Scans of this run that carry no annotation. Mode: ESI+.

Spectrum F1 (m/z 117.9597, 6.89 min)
58.0651/100 | 59.0729/64

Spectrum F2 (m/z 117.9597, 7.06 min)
58.0650/100 | 59.0728/62

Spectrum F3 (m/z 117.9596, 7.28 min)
58.0653/100 | 59.0732/64

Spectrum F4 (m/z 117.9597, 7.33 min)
58.0650/100 | 59.0728/64

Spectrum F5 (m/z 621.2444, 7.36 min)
98.0598/60 | 147.0439/6 | 175.0391/28 | 207.0654/77 | 221.0812/100 | 385.1285/10

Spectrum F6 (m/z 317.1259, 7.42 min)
162.0676/6 | 177.0549/13 | 178.0628/4 | 190.0624/32 | 191.0339/6 | 193.0860/26 | 205.0497/12 | 206.0574/10 | 221.0810/100 | 274.1078/22

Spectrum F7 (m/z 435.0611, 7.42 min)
190.0623/5 | 193.0859/5 | 205.0495/8 | 221.0809/100 | 272.1282/5 | 274.1076/22 | 289.1311/22 | 302.1024/9 | 317.1257/21

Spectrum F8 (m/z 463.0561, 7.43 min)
205.0493/7 | 221.0808/100 | 272.1280/6 | 274.1073/25 | 289.1307/25 | 302.1020/12 | 317.1253/30

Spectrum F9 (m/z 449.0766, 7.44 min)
69.0335/10 | 177.0552/4 | 190.0623/12 | 193.0860/9 | 206.0571/7 | 221.0809/100 | 237.0755/14 | 252.0981/8 | 274.1075/9 | 289.1319/10 |
317.1245/11

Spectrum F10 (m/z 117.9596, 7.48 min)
58.0650/100 | 59.0729/63

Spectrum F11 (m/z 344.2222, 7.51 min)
107.0494/14 | 119.0495/6 | 121.0655/100 | 128.8934/5 | 135.0813/6 | 145.0659/6 | 146.0328/7 | 147.0348/8 | 147.0812/37 | 150.0679/7 |
151.0763/31 | 159.0808/6 | 163.0766/72 | 164.0443/8 | 165.0921/40 | 175.0404/23 | 176.0439/20 | 177.0459/21 | 191.1082/17 | 195.9180/6 |
202.8001/5 | 225.1291/6 | 253.1228/10 | 256.1118/11 | 259.0049/5 | 285.1499/18

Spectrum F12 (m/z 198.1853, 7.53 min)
53.9389/100 | 55.0540/8 | 70.9416/20 | 71.9495/5 | 74.9373/29 | 87.9446/4 | 88.9520/15 | 92.9480/13 | 94.9654/12 | 105.9549/9 |
112.9760/9 | 115.9639/25 | 126.9552/19 | 133.9499/5

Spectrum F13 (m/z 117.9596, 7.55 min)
58.0650/100 | 59.0728/62

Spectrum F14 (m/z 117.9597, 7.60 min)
58.0650/100 | 59.0729/62

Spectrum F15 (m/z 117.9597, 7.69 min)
58.0651/100 | 59.0729/65

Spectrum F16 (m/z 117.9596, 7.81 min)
58.0650/100 | 59.0728/62

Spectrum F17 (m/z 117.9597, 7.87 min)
58.0650/100 | 59.0728/59

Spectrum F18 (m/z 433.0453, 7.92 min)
191.0700/100 | 244.0964/4 | 259.1198/23 | 287.1149/12

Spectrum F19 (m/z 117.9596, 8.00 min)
58.0650/100 | 59.0728/63

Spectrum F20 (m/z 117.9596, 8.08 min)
58.0650/100 | 59.0728/59

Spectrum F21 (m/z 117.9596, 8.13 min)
58.0650/100 | 59.0728/65

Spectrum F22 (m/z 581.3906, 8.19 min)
100.1127/6 | 114.1284/100 | 221.0828/32 | 222.0864/14

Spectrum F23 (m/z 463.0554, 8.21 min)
190.0621/9 | 193.0857/8 | 205.0498/6 | 206.0549/7 | 221.0811/100 | 222.0846/83 | 273.1323/5 | 274.1078/14 | 275.1111/26 | 289.1312/10 |
290.1346/24 | 303.1058/13 | 317.1259/10 | 318.1290/31

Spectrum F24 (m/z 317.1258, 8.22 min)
162.0675/6 | 177.0547/10 | 190.0623/28 | 191.0337/5 | 193.0858/23 | 205.0496/11 | 206.0572/10 | 221.0808/100 | 274.1074/25

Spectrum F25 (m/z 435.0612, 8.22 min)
190.0626/6 | 193.0861/5 | 205.0498/8 | 221.0811/100 | 272.1285/5 | 274.1080/23 | 289.1313/20 | 302.1026/9 | 317.1259/21

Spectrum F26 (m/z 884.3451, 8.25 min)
93.0548/6 | 97.9111/6 | 109.9378/7 | 151.9610/10 | 164.1852/11 | 182.1569/9 | 221.0815/100 | 257.0500/11 | 262.2377/11 | 317.1256/14

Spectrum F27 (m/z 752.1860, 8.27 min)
221.0814/58 | 274.1083/11 | 289.1317/22 | 302.1027/9 | 317.1266/100

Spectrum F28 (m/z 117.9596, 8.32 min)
58.0650/100 | 59.0728/65

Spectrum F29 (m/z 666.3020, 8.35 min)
81.0333/40 | 150.0550/20 | 178.0502/100 | 207.0652/16 | 221.0815/15 | 367.1189/5 | 368.1261/8 | 381.1356/7 | 399.1438/7 | 427.1407/6 |
597.1647/4

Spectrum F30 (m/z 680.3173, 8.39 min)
138.0546/9 | 246.1124/14 | 314.1387/100 | 354.1471/7 | 381.1543/7 | 385.1647/7 | 412.1758/12 | 421.1523/9 | 423.1436/4 | 480.2013/11 |
492.2013/10 | 520.1962/6

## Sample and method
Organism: Piper
Acquired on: Orbitrap ID-X
Preparation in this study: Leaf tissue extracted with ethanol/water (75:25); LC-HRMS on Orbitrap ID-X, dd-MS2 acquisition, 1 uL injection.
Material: leaf
Method: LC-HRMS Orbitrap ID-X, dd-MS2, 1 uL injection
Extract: ethanol/water 75:25
Study: Piper Plants LC-HRMS Screening
MassIVE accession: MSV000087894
